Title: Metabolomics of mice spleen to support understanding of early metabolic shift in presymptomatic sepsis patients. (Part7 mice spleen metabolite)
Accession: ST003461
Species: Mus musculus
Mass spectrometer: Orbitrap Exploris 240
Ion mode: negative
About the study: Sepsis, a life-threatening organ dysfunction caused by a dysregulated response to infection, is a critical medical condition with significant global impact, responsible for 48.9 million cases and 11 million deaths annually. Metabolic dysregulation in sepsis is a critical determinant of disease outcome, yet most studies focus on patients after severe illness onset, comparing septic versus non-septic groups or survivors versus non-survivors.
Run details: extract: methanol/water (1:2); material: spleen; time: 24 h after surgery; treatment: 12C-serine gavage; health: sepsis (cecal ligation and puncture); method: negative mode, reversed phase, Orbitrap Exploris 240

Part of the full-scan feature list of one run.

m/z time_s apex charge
331.948 94 1.4e5 -
185.947 94 1.0e5 -
237.025 94 1.0e5 -
175.025 94 9.9e4 -
87.009 94 9.8e4 -
317.008 94 9.5e4 -
83.014 94 7.7e4 -
103.004 94 6.7e4 -
75.009 94 5.7e4 -
186.934 94 5.1e4 -
101.024 94 4.8e4 -
146.046 94 4.6e4 -
73.030 94 4.2e4 -
242.151 94 3.7e4 -
371.004 94 3.6e4 -
71.014 94 2.8e5 -
102.949 94 2.8e5 -
435.958 94 2.0e5 -
383.047 94 1.4e5 -
219.015 94 1.1e5 -
145.014 94 7.6e4 -
272.934 94 7.0e4 -
417.948 94 6.3e4 -
448.876 94 3.8e4 -
289.937 95 2.0e5 -
335.942 95 1.6e5 -
471.935 95 1.6e5 -
306.989 95 9.2e4 -
473.933 95 5.5e4 -
279.908 96 1.9e5 -
325.914 96 1.7e5 1
281.905 96 6.1e4 -
319.879 96 5.2e4 -
297.874 96 5.1e4 -
353.858 96 4.9e4 -
338.891 96 4.6e4 -
115.004 96 1.1e5 -
221.902 96 8.8e4 -
215.937 96 5.2e4 -
351.861 96 4.8e4 -
